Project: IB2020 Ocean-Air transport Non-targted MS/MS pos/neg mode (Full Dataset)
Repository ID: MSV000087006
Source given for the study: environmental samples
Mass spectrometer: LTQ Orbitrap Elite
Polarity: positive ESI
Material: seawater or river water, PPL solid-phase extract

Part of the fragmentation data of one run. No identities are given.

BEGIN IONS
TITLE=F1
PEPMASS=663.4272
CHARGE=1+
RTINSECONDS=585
663.425 100
596.408 1
184.072 12
END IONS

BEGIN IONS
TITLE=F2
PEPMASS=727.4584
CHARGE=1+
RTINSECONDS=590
727.456 100
671.445 1
184.072 1
END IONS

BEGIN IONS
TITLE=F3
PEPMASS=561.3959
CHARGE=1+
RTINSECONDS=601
561.393 100
117.054 1
END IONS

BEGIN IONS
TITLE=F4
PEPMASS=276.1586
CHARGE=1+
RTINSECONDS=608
276.158 100
276.092 74
275.998 25
275.080 6
END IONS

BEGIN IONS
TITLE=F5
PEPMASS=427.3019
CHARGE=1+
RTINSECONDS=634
427.298 100
426.990 2
426.288 20
END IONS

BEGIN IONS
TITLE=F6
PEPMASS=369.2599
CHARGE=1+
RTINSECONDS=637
369.426 19
369.295 11
369.259 100
369.117 5
368.423 62
END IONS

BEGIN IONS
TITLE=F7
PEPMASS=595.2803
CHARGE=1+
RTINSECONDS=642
595.279 100
577.262 1
563.252 1
536.257 1
535.774 1
535.258 14
534.253 2
533.254 1
473.968 1
423.017 1
257.052 1
END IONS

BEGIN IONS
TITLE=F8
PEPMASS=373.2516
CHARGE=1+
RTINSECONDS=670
373.250 100
358.225 5
357.219 6
289.158 4
288.150 2
281.190 2
275.141 3
273.125 2
261.126 6
247.111 2
221.096 3
207.116 4
193.100 2
179.143 3
179.084 4
161.132 3
149.132 2
137.132 2
123.080 3
121.100 2
105.069 3
95.085 4
END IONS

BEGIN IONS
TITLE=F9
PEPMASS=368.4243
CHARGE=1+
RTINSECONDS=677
368.424 100
368.109 44
367.100 2
END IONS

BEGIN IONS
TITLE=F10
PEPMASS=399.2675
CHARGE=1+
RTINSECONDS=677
399.263 100
385.140 6
384.134 6
381.312 7
263.140 8
255.210 11
END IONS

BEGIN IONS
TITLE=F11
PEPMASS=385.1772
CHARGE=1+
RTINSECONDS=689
385.176 100
109.064 1
END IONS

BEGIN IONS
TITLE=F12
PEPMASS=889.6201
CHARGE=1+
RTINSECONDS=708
889.617 100
257.017 1
END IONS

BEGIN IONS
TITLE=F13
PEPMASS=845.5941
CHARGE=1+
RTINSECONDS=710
845.791 3
845.591 100
END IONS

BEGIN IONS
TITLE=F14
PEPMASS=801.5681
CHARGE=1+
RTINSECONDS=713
801.565 100
601.383 1
518.182 1
517.182 3
441.223 1
END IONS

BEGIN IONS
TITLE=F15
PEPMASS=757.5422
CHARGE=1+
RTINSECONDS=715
757.539 100
END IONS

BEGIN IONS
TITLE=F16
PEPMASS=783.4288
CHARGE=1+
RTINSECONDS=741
783.424 48
556.221 23
555.218 100
329.025 5
288.994 2
273.179 9
270.984 10
END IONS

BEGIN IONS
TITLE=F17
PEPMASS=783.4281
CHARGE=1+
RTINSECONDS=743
783.425 48
557.219 2
556.221 24
555.325 3
555.218 100
329.026 5
273.179 10
270.985 11
END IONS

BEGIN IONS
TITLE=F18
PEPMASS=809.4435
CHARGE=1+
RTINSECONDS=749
809.439 74
582.235 5
581.233 52
556.222 10
555.217 100
453.282 2
329.025 8
299.194 9
288.994 2
273.180 5
270.984 15
END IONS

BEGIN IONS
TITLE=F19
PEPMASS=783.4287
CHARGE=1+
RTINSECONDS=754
783.425 45
557.220 4
556.221 24
555.218 100
329.026 5
288.995 2
273.179 10
270.985 12
END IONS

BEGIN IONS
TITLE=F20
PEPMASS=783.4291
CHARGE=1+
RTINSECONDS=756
783.425 45
557.217 3
556.221 24
555.218 100
329.026 5
273.179 10
270.984 11
END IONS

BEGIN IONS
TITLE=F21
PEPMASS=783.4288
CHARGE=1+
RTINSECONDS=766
783.424 47
556.221 18
555.217 100
329.026 5
288.996 2
273.179 8
270.984 9
END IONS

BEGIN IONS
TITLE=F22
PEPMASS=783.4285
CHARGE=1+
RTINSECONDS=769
783.425 49
556.222 11
555.218 100
329.025 4
273.179 8
270.984 10
END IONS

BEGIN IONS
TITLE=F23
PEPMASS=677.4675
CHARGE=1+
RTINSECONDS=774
660.499 3
659.497 4
538.314 12
537.310 33
468.231 5
467.231 16
449.296 4
436.284 20
435.280 100
417.271 4
397.154 3
END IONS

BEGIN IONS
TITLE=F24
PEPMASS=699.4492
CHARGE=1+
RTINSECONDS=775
699.447 100
698.986 3
698.481 2
END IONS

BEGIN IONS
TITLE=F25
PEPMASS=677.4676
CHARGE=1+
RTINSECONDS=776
659.483 5
537.309 19
467.233 9
449.293 6
436.284 10
435.280 100
431.073 3
417.266 4
221.145 2
END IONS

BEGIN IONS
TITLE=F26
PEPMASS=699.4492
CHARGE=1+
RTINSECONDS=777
699.599 3
699.447 100
698.985 2
698.480 1
END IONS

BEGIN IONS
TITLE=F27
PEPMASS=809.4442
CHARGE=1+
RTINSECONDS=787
809.440 84
582.235 4
581.234 85
556.215 5
555.218 100
453.279 3
329.025 8
299.195 13
288.994 2
273.179 11
270.985 21
END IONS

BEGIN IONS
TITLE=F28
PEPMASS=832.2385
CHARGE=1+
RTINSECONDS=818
615.592 3
458.142 4
418.992 14
415.034 14
373.078 15
359.027 58
355.068 100
344.975 20
303.018 11
299.060 99
286.988 5
285.008 23
281.048 11
268.977 9
239.094 67
225.042 26
221.083 18
167.054 43
149.044 18
117.008 3
114.073 3
91.057 11
END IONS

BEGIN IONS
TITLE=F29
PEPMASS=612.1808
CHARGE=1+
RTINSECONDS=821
420.991 19
417.032 9
375.076 16
357.066 100
356.068 35
355.068 62
303.018 10
301.058 32
300.060 17
299.060 35
287.007 18
286.008 12
285.008 24
268.976 8
241.091 23
240.094 14
239.094 50
221.083 12
167.054 27
149.044 10
114.072 8
91.057 40
END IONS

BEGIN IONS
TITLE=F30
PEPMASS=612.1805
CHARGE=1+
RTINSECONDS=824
420.992 20
417.034 10
375.075 13
357.065 100
356.068 41
355.067 52
346.972 10
305.017 14
303.020 13
301.056 29
300.062 15
299.059 29
287.007 13
285.007 23
241.091 25
240.095 11
239.094 48
221.084 18
167.055 27
149.045 19
114.073 11
91.057 42
END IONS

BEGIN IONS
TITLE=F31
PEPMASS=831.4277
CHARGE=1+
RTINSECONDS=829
831.424 77
604.225 7
603.217 63
556.222 6
555.217 100
501.280 3
329.026 8
321.178 11
288.996 5
273.179 8
270.984 19
END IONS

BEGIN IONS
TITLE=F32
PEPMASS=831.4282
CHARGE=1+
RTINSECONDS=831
831.425 65
604.221 6
603.217 60
556.223 8
555.217 100
329.026 13
321.178 11
288.994 3
273.178 10
270.985 24
230.992 2
END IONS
